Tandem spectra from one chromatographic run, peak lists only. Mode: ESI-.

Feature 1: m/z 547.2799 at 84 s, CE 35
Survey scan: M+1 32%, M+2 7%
53.921 5
485.280 100

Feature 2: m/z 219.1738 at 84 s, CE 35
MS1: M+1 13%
219.095 1
219.116 1
219.174 100
219.210 1
219.264 1

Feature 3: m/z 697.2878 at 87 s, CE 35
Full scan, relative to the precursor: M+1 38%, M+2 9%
60.992 100
297.124 4

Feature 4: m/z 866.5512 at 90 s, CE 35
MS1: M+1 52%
78.957 15
124.999 15
152.994 11
255.231 100
283.242 5
327.232 6

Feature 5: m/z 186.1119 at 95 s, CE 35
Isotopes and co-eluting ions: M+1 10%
97.064 7
125.095 100
142.122 7
186.112 69

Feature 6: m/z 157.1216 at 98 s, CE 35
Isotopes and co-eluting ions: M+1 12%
157.070 2
157.101 2
157.122 100
157.156 1
157.169 1
157.180 1

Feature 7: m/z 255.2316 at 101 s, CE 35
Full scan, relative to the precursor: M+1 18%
255.129 1
255.202 1
255.231 100
255.322 1

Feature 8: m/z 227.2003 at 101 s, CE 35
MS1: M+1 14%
227.109 1
227.200 100
227.248 1
227.280 1

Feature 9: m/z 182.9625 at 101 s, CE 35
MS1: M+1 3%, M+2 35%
112.959 100
182.962 4

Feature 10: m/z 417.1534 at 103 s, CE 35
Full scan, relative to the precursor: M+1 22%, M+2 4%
91.054 4
135.043 100

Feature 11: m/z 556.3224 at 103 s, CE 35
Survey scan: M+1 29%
78.957 34
96.968 6
111.955 4
124.999 23
152.994 70
163.015 4
179.010 4
180.018 11
255.231 100
409.234 6

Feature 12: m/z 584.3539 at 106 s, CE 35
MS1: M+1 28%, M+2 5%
78.957 38
96.968 6
111.955 5
124.999 24
152.994 71
163.015 5
179.010 4
180.017 10
283.263 100
437.265 5

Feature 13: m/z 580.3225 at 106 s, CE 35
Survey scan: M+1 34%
78.957 34
96.968 6
124.999 17
152.994 89
179.010 4
180.018 6
279.231 100
433.234 5

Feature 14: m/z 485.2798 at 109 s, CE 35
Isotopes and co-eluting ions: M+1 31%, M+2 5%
53.918 1
53.921 5
469.249 1
485.280 100

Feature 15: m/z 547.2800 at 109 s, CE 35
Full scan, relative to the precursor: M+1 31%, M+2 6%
53.921 5
485.280 100

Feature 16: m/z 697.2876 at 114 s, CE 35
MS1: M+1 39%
60.992 100
297.125 4

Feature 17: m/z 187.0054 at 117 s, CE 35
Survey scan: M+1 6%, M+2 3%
79.956 29
80.964 8
107.048 100
125.095 5
187.005 60

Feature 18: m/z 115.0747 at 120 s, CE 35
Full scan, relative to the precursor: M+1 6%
55.044 1
71.012 2
115.075 100

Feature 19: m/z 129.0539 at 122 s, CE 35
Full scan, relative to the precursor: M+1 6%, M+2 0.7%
54.899 10
58.992 22
68.994 18
87.975 10
129.054 100

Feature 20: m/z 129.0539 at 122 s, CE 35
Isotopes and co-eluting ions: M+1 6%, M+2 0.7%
59.012 21
85.064 100
86.067 4

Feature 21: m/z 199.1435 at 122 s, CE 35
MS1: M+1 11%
119.049 46
120.052 5
181.133 100
182.136 5

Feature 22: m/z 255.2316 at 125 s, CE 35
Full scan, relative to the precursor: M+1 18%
255.115 1
255.143 1
255.231 100
255.289 1

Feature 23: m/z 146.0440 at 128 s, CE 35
53.978 34
57.048 34
68.994 48
69.033 68
70.036 91
72.991 41
87.007 100
102.054 51
114.027 53
118.028 87

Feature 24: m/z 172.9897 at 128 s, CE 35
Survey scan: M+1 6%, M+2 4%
79.956 15
93.033 100
172.990 62

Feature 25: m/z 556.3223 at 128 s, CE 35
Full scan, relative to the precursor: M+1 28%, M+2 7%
78.957 36
96.968 6
111.955 4
124.999 22
152.994 72
163.015 4
179.010 4
180.018 10
255.231 100
409.234 6

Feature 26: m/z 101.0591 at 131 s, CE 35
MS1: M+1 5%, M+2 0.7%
56.994 13
60.992 7
73.028 1
82.961 1
91.880 1
101.059 100

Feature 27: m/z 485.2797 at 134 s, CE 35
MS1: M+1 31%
53.918 1
53.921 5
469.248 1
485.280 100

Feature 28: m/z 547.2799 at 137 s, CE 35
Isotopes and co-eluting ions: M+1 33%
53.921 5
485.280 100

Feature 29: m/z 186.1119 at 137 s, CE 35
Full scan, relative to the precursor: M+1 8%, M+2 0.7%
74.023 5
79.956 22
80.964 7
97.064 6
107.049 83
125.095 100
126.099 4
142.122 7
168.102 4
186.112 74

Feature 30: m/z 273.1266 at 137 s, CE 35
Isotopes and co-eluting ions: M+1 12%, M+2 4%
57.042 16
61.987 25
62.963 32
63.961 19
78.958 76
80.973 23
93.033 100
104.916 15
109.005 22
114.055 44
149.000 25
158.027 34
185.838 17
209.057 21
273.130 27

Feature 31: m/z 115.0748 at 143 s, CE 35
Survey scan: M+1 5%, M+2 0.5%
58.028 2
59.022 1
68.994 2
71.012 10
71.049 2
84.981 1
87.043 1
115.075 100

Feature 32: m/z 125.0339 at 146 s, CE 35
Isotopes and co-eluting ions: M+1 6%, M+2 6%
67.098 2
68.903 2
81.033 4
83.990 5
90.893 2
96.100 2
106.126 2
122.907 2
125.034 100

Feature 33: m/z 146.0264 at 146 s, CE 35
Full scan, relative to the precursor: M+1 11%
72.991 63
85.028 37
87.043 100
120.043 40
120.065 41
132.074 38

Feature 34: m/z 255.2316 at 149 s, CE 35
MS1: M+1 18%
80.973 1
255.232 100

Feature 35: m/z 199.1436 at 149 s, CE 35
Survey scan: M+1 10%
119.048 6
128.995 9
181.133 100
182.136 5

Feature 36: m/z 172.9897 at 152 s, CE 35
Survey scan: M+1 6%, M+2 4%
79.956 15
93.033 100
172.990 63

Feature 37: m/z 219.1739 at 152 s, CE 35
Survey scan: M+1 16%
137.059 1
219.174 100

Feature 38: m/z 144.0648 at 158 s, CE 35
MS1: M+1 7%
59.012 81
68.994 45
70.036 59
87.007 100
118.028 57

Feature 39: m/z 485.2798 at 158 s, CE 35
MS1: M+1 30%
53.918 1
53.921 5
242.981 1
469.247 1
485.280 100

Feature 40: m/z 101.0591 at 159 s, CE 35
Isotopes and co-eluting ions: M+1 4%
56.994 22
60.992 11
73.028 1
101.059 100

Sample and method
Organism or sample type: Mus musculus
Mass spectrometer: Thermo Q Exactive Orbitrap
Material: maternal serum
Genotype: Akita diabetic dam
Health: diabetic pregnancy (hyperglycemic)
Treatment: 13C-glucose infusion of dam for 3 hours
Time: embryonic day 15
Sample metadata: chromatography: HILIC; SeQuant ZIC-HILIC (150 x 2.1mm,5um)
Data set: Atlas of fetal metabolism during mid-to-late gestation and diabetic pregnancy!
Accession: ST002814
